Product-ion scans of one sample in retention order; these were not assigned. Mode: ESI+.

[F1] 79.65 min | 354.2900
337.402	45
335.789	4
175.098	63
103.124	100

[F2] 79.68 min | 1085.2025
1085.188	26
429.472	2
412.694	2
296.737	2
285.340	2
185.074	2
184.073	100
124.999	4

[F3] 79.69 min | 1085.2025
1068.413	100
1067.469	97
1050.378	12
1047.446	8
1042.599	8
1040.770	10
1028.470	7
1027.263	21
1025.665	42
1011.560	6
999.872	21
979.807	5
968.748	6
956.232	5
939.646	10
875.076	5
860.020	7
857.734	8
832.939	11
819.054	8
799.889	8
760.950	9
760.252	7
747.878	7
744.070	6
735.031	6
684.707	6
534.804	8

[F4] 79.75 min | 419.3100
378.848	4
360.839	100
359.841	4
335.828	2
149.023	27
123.117	2
109.101	2

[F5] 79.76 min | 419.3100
402.463	9
400.822	3
377.175	4
375.336	3
374.370	2
363.399	4
362.303	5
361.176	10
360.170	5
359.214	13
345.361	3
337.344	3
321.395	2
293.280	34
276.067	2
275.144	100
273.772	2
261.297	2
221.213	2
211.161	3
149.049	13

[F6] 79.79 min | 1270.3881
1261.454	56
1253.609	78
1252.673	100
1252.051	41
1240.555	35
1236.333	33
1235.710	60
1223.899	31
1212.549	30
1210.511	37
1196.364	57
1194.895	38
1186.031	63
1185.380	55
1127.743	26
1086.057	32
891.919	29
765.881	43
734.806	39
709.838	60
708.918	60
693.027	32
664.619	32
635.160	27
608.000	37
607.117	43
552.624	38
523.853	37

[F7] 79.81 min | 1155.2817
1138.477	100
1137.436	91
1136.776	70
1125.744	49
1120.791	42
1119.646	20
1111.589	36
1098.162	32
1095.799	23
1077.558	21
1068.483	18
1041.172	31
1039.698	35
969.232	26
952.542	36
951.621	16
899.784	16
891.119	15
872.286	21
866.624	19
833.997	23
826.907	26
723.776	17
685.968	28
633.606	26
618.977	37
591.849	36
337.101	20

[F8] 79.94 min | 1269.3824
1267.662	12
1252.809	18
1251.804	100
1235.759	7
1234.791	6
1233.926	6
1209.275	20
1186.409	13
1184.728	21
1140.662	8
1108.417	6
1096.804	10
1077.280	7
1027.397	6
1012.907	9
951.199	6
950.044	6
949.074	8
873.150	10
845.908	5
708.902	45
707.797	6
694.883	9
683.561	6
668.865	9
667.796	7
667.065	11
642.921	8

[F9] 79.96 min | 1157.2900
1141.305	44
1140.331	100
1139.607	53
1139.000	66
1135.623	18
1125.536	30
1121.933	26
1099.997	30
1098.152	28
1096.462	23
1069.995	25
1055.119	18
1040.194	72
1038.249	39
1012.839	35
996.098	39
974.367	28
929.986	19
904.046	30
890.218	26
874.447	20
872.955	50
762.936	30
596.600	18
583.612	19
578.810	27
481.683	33
411.304	27

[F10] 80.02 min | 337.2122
302.378	12
293.367	22
279.263	100
273.286	13
253.094	41
245.263	10
241.287	17
240.204	8
235.295	37
220.806	13
219.979	13
218.261	9
211.103	15
185.201	16
181.161	9
172.188	10
155.041	13
153.112	14
151.140	15

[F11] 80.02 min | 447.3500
363.311	7
361.024	24
343.017	10
325.695	6
235.143	12
149.023	100
113.008	6
109.101	8
106.922	7
104.006	6

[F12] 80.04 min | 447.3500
439.133	2
432.506	4
431.249	60
430.396	15
429.508	37
411.464	7
405.283	5
403.458	4
391.445	4
390.369	5
389.451	8
388.366	5
387.337	12
363.287	3
362.444	4
347.223	3
343.267	2
341.214	3
307.280	36
306.144	2
303.374	4
289.199	100
265.308	3
235.250	7
149.069	10
141.106	54

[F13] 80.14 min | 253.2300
237.053	5
211.122	23
197.106	3
196.245	100
193.209	7
178.201	26
154.191	32
138.173	57

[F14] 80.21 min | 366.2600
351.191	14
338.370	25
334.378	30
331.183	13
324.329	40
323.023	24
310.232	41
309.258	44
307.360	87
306.379	100
282.311	32
281.261	27
260.150	20
239.285	14
237.294	15
234.233	12
221.238	25
205.163	13
183.012	20
180.165	23
167.212	11
117.131	11

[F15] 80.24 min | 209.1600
192.183	9
191.101	100
167.958	3
167.092	38
152.188	27
151.127	7
149.863	3
149.061	47
136.848	3
125.041	4
112.095	2
110.130	3

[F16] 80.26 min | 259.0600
257.242	6
249.178	2
242.277	25
241.207	95
240.261	40
230.946	33
229.261	44
224.258	2
218.133	6
217.211	13
215.160	10
213.159	14
202.230	43
200.232	28
199.238	48
198.172	41
187.016	4
185.162	100
175.209	18
172.087	3
163.177	5
157.206	5
139.061	5
135.130	9
118.098	4
113.081	3
84.918	3
70.097	2

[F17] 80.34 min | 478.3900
437.861	2
419.852	100
418.856	23
378.850	2
360.839	52
359.845	7
322.915	37
304.904	16
281.911	7
263.901	13
167.994	3
123.117	3
109.101	4
103.132	2
102.128	8
97.101	2
95.085	2

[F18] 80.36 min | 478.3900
469.279	26
459.759	71
449.491	18
444.300	8
443.458	28
442.428	16
435.809	22
434.472	22
433.430	36
431.807	9
426.308	12
421.493	50
419.717	100
405.694	14
402.262	18
400.372	21
394.314	15
393.291	42
390.751	8
372.388	15
362.449	34
361.156	14
357.415	13
345.357	12
333.326	10
319.660	23
316.385	11
306.338	15

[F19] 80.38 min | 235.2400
218.237	29
217.276	97
207.258	13
193.860	14
193.036	100
191.239	9
189.982	5
175.204	42
156.923	2
148.186	2
136.104	18
135.089	6
133.058	3
123.162	3
118.924	16

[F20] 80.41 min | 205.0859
187.234	65
164.999	3
164.125	15
161.148	7
149.176	100
147.061	16
146.180	15

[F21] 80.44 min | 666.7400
666.741	100
665.192	1
648.730	7
647.726	25
357.392	4
356.389	3
354.400	4
353.397	33
352.394	26

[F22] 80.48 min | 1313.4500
1297.648	18
1295.860	100
1294.964	49
1282.155	18
1278.970	14
1255.021	36
1250.532	12
1239.478	15
1228.472	12
1173.649	12
1127.430	13
1125.819	16
1073.003	12
1005.404	11
948.219	17
906.886	36
891.096	25
823.165	13
781.097	16
762.861	10
752.858	44
750.977	36
737.090	14
711.089	23
657.979	28
607.859	14
591.970	11
577.822	10

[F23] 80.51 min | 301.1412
292.121	18
284.321	34
283.299	100
259.292	33
257.290	9
245.255	12
244.301	23
243.304	18
241.300	27
207.894	9
204.257	8
185.146	5

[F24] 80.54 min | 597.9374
589.764	15
589.022	12
581.729	36
580.646	76
579.684	60
562.658	9
561.767	12
556.464	7
555.593	11
554.485	8
553.418	8
542.710	7
540.132	26
538.795	26
537.948	100
536.646	7
523.140	10
521.643	8
515.491	10
513.352	35
512.079	8
497.954	6
493.420	8
485.534	6
469.485	9
455.398	10
371.718	6
313.278	6

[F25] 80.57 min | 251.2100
233.282	45
223.283	4
209.249	7
194.216	30
193.228	14
192.201	3
191.168	12
175.070	7
154.914	5
154.169	100
124.134	13
123.113	3
98.121	4

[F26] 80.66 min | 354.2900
337.355	46
319.346	2
318.360	3
296.246	2
294.306	4
175.141	70
118.120	31
103.111	100

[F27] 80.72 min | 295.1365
292.787	16
288.229	12
279.144	24
275.962	17
267.701	24
252.239	29
239.261	100
237.214	96
234.767	62
225.280	17
183.139	94
182.222	43
155.192	36
153.958	15
138.093	22
113.038	9

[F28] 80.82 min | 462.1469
446.347	3
445.285	100
444.528	20
427.495	2
419.300	3
418.159	3
404.449	7
403.270	5
402.269	12
377.295	4
363.445	2

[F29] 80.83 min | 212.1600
193.241	9
178.137	7
171.174	2
170.169	24
169.111	5
168.172	4
156.118	7
154.203	100
150.165	6
141.084	7
123.162	3
115.096	3
114.102	7

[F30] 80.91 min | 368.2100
333.376	3
332.666	4
324.353	3
322.343	3
311.367	4
309.298	6
308.290	5
132.161	100

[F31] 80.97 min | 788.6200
771.866	10
770.969	35
770.042	15
756.930	3
752.905	7
747.215	5
745.909	6
744.897	3
731.674	3
730.888	5
729.853	7
728.798	11
727.552	3
725.412	5
712.370	2
706.682	3
704.241	3
703.585	12
700.908	4
688.854	5
686.264	5
619.010	3
603.822	79
552.835	75
545.707	2
532.549	3
506.538	4
184.125	100

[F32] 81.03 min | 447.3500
439.022	2
432.139	4
431.226	69
430.367	12
429.438	47
405.355	4
404.221	3
403.303	7
402.380	4
401.331	4
389.344	17
388.349	4
387.299	21
362.128	3
360.204	4
359.415	3
347.203	3
335.372	4
331.178	3
329.308	3
307.268	30
290.183	3
289.228	100
288.229	8
235.259	6
149.134	6
99.103	12
85.098	11

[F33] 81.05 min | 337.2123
321.125	8
309.364	23
300.803	12
295.313	62
294.241	12
292.301	9
281.324	19
279.918	11
279.279	55
277.210	100
260.304	7
253.265	17
250.291	9
239.291	14
236.213	17
233.294	8
232.265	12
225.282	12
209.221	7
198.190	7
180.127	8
179.198	48
177.195	8
166.074	7
123.031	10

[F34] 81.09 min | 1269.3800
1261.526	13
1252.755	100
1251.763	58
1234.538	14
1210.487	14
1209.561	13
1197.418	11
1195.589	14
1191.412	13
1167.308	17
1153.568	13
1140.269	15
1122.229	12
1054.518	12
1041.811	16
932.512	13
928.947	14
919.928	21
865.195	24
803.795	14
709.014	20
684.005	14
681.889	31
680.977	47
666.761	22
606.979	16
579.114	11
461.479	11

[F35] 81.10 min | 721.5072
467.065	3
393.037	3
307.863	2
280.115	2
185.076	6
184.073	100
146.983	3

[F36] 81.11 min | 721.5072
713.147	20
704.906	56
703.837	100
703.003	49
691.815	16
686.730	14
679.542	20
678.209	25
677.114	17
675.886	12
663.816	18
662.917	28
661.801	35
661.072	25
645.765	11
636.273	24
623.534	14
605.230	12
603.715	10
597.725	31
595.599	46
587.677	16
580.792	19
537.729	12
533.552	15
509.511	14
465.495	15
184.168	51

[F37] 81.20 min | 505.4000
497.688	4
497.087	25
488.440	14
487.591	100
469.658	8
464.358	5
463.527	15
461.548	11
446.193	11
445.442	24
444.443	9
423.431	4
421.286	13
420.310	11
417.360	10
405.721	11
401.750	5
391.663	10
379.425	4
371.321	4
365.403	5
364.397	6
362.442	4
357.073	5
343.222	5
283.304	11
281.184	4
227.175	6

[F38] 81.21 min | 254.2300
237.973	3
237.231	39
236.257	100
235.277	35
212.184	9
211.255	4
197.222	45
196.213	54
194.192	16
183.126	2
182.201	27
181.226	21
180.203	4
179.201	9
178.217	19
155.152	5
154.138	12
153.154	4
152.112	17
141.185	4
140.138	6
139.102	18
138.129	27

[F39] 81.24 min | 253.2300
211.930	4
211.148	32
205.107	3
197.087	23
179.198	7
178.187	40
170.201	2
153.106	76
140.114	49
139.176	36
138.148	100
125.108	2
95.116	3

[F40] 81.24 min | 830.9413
831.409	1
831.337	1
831.264	1
831.192	1
830.942	100
830.689	1
830.611	1
830.541	1
830.468	1
830.397	1
829.946	1

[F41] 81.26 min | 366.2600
284.292	34
282.827	19
281.115	28
275.337	23
266.990	26
226.218	21
216.930	20
159.009	19
154.120	100
139.873	20
106.918	20
97.058	20
95.086	31

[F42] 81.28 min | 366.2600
352.098	26
330.328	22
324.300	33
322.281	17
321.347	13
310.173	23
309.210	100
308.173	43
307.295	42
306.374	87
295.339	18
290.363	17
281.183	19
280.127	29
267.158	32
263.325	20
260.839	10
241.204	12
233.251	12
224.238	13
221.250	16
207.178	16
205.250	11
191.221	15
182.189	15
154.176	82
139.135	10
100.008	15

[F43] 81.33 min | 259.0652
257.282	8
242.788	2
242.108	32
241.056	100
227.147	9
217.062	48
200.232	65
188.104	2
187.230	3
177.806	6
177.130	5
173.841	6
166.875	3
162.931	3
160.110	7
147.038	3
126.854	5
109.091	2

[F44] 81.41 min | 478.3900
437.862	4
436.858	3
419.853	100
418.855	24
394.843	2
360.839	29
359.844	4
322.915	29
304.904	14
263.901	3
102.128	4

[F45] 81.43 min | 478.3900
462.367	6
461.504	59
460.547	100
459.782	34
444.397	8
443.450	7
440.246	5
436.696	13
435.364	9
434.400	15
433.504	12
432.380	5
423.845	6
421.036	16
420.076	38
419.120	50
418.147	43
415.376	14
394.187	5
393.368	19
392.692	5
389.431	5
372.220	5
360.983	29
360.003	9
357.250	5
337.341	4
233.253	4

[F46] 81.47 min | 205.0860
176.984	27
164.007	43
163.057	90
162.193	8
161.172	10
159.186	41
149.121	100
147.134	20
145.112	20
104.126	5

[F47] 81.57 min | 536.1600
503.108	9
494.881	4
476.870	100
476.757	5
451.862	14
434.861	8
433.852	6
417.857	46
415.036	46
392.852	5
359.029	13
358.844	10
344.976	10
341.018	6
322.915	9
320.919	17
304.904	3
302.908	6
299.062	89
297.082	3
281.051	48
239.094	4
223.063	9
221.084	9
167.055	12
149.045	33

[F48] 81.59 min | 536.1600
520.261	2
519.290	100
517.754	7
503.294	33
477.110	5
476.122	5
418.122	2
281.269	17

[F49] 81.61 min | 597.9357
589.628	11
581.682	89
580.672	100
579.650	91
579.022	14
568.635	8
562.784	22
561.743	14
555.486	9
554.278	10
544.748	10
541.329	11
540.391	15
539.540	30
538.177	65
537.308	41
526.624	8
525.450	12
521.215	23
513.751	28
513.148	35
510.503	14
503.348	9
487.496	8
484.549	16
466.566	12
409.447	10
369.246	18

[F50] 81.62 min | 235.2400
218.969	2
218.114	30
217.219	98
205.173	2
193.994	4
193.117	93
189.241	10
176.154	8
159.194	4
151.160	4
138.170	100
132.177	38

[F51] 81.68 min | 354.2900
337.399	43
335.140	3
319.189	3
294.359	2
267.296	2
175.192	73
103.128	100

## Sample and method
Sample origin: Homo sapiens
Acquired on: LTQ Orbitrap Velos
Study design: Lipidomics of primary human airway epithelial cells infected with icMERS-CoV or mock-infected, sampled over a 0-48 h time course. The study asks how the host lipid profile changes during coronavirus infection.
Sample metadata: treatment: mock infection; material: primary human airway epithelial cells; method: lipidomics LC-MS/MS positive mode, HSS T3 column, LTQ Orbitrap Velos; time: 24 h
Title: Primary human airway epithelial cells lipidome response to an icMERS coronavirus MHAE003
